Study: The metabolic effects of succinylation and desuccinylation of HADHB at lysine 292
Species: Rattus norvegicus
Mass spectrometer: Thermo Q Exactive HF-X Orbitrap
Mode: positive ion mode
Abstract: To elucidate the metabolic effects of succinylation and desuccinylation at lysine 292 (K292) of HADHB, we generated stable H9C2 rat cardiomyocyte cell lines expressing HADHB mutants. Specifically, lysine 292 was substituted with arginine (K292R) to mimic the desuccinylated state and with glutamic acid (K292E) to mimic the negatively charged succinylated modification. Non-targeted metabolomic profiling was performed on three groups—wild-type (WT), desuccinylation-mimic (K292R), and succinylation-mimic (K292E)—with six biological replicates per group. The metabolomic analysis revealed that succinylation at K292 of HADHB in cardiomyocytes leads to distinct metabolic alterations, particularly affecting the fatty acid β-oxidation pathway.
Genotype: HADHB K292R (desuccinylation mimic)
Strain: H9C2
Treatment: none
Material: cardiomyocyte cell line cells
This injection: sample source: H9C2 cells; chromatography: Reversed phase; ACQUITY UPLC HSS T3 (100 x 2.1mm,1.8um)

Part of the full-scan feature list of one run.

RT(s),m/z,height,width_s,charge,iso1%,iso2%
51,368.8357,1.5e6,4,-,-,-
51,598.6618,3.0e6,7,-,-,-
51,578.6795,1.6e6,9,-,-,-
51,728.5809,1.3e6,6,-,-,-
52,159.0275,3.5e6,13,-,-,-
52,518.7234,2.7e6,12,-,-,-
52,576.6822,2.6e6,10,-,-,-
52,770.5613,2.3e6,8,-,-,-
52,830.5186,2.3e6,7,-,-,-
52,458.7653,2.3e6,6,-,-,-
52,622.5388,2.0e6,4,-,-,-
52,240.8779,1.9e6,8,-,-,-
52,764.4895,1.8e6,4,-,-,-
52,362.7854,1.7e6,4,-,-,-
52,702.5415,1.6e6,5,-,-,-
52,550.6524,1.3e6,5,-,-,-
53,770.5728,2.5e6,6,-,-,-
53,866.4322,2.2e6,5,-,-,-
53,922.3924,2.1e6,4,-,-,-
53,496.7381,1.8e6,7,-,-,-
53,309.2040,1.5e6,9,-,-,-
54,782.4397,3.4e6,5,-,-,-
54,864.4247,2.9e6,4,-,-,-
54,752.5016,2.5e6,4,-,-,-
54,201.0885,2.3e6,21,-,-,-
54,708.5264,2.3e6,5,-,-,-
54,568.6646,2.2e6,6,-,-,-
54,694.5445,2.2e6,5,-,-,-
54,636.5870,2.2e6,5,-,-,-
54,541.1167,2.0e6,5,-,-,-
54,364.8270,1.7e6,9,-,-,-
54,644.5843,1.7e6,4,-,-,-
54,276.7887,1.6e6,4,-,-,-
54,378.8212,1.5e6,7,-,-,-
54,608.5637,6.0e6,4,-,-,-
54,350.9861,3.6e6,16,-,-,-
54,610.5591,2.8e6,4,-,-,-
54,334.7479,2.4e6,4,-,-,-
54,762.4965,2.1e6,4,-,-,-
54,317.1154,2.0e6,9,-,-,-
54,624.5362,1.9e6,4,-,-,-
54,237.1457,1.8e6,6,-,-,-
54,461.7758,1.6e6,5,-,-,-
54,798.4126,1.1e6,3,-,-,-
55,171.0997,1.8e6,8,-,-,-
55,218.0506,1.2e6,4,-,-,-
55,155.0682,1.2e6,3,-,-,-
56,188.1760,2.6e6,9,-,-,-
56,562.7857,2.2e6,4,-,-,-
56,185.0421,1.5e6,7,-,-,-
57,215.2230,9.2e6,5,-,-,-
57,89.5074,9.0e6,3,-,-,-
57,191.0407,7.4e6,16,-,-,-
57,189.1345,5.8e6,4,-,-,-
57,82.5377,4.8e6,3,-,-,-
57,147.1619,4.4e6,5,-,-,-
57,302.1152,4.4e6,3,-,-,-
57,140.0680,4.1e6,6,-,-,-
57,160.1812,3.6e6,5,-,-,-
57,150.0141,3.4e6,5,-,-,-
57,165.0509,3.0e6,3,-,-,-
57,164.0081,2.9e6,5,-,-,-
57,98.0969,2.8e6,4,-,-,-
57,191.1046,1.9e6,13,-,-,-
57,204.0562,1.8e6,5,-,-,-
57,229.9411,1.7e6,5,-,-,-
57,185.9601,1.6e6,6,-,-,-
57,266.0105,1.5e6,4,-,-,-
57,337.9040,1.4e6,5,-,-,-
57,152.0320,1.4e6,5,-,-,-
57,181.0837,1.3e6,3,-,-,-
57,106.0504,8.7e6,4,-,-,-
57,277.0625,7.9e6,4,-,-,-
57,156.0766,7.0e6,6,-,-,-
57,155.9740,5.0e6,2,-,-,-
57,280.0927,4.5e6,5,-,-,-
57,90.5266,4.4e6,3,-,-,-
57,170.0924,3.7e6,3,-,-,-
57,115.1232,3.0e6,5,-,-,-
57,181.0281,2.8e6,3,-,-,-
57,263.1464,2.7e6,3,-,-,-
57,127.1233,2.2e6,5,-,-,-
57,138.0743,2.0e6,5,-,-,-
57,377.0063,1.7e6,5,-,-,-
58,134.0449,8.5e6,3,-,-,-
58,133.0740,6.3e6,4,-,-,-
58,122.0714,6.1e6,3,-,-,-
58,403.0306,5.9e6,3,-,-,-
58,289.9445,4.1e6,4,-,-,-
58,258.1103,3.6e6,2,-,-,-
58,144.0481,2.6e6,3,-,-,-
58,326.0140,2.3e6,4,-,-,-
58,460.9868,2.3e6,4,-,-,-
58,283.9877,1.7e6,5,-,-,-
58,347.9022,1.2e6,3,-,-,-
59,311.9841,4.7e6,5,-,-,-
59,86.0605,3.3e6,8,-,-,-
59,333.9643,3.2e6,6,-,-,-
59,453.9235,2.3e6,2,-,-,-
59,290.0012,2.1e6,4,-,-,-
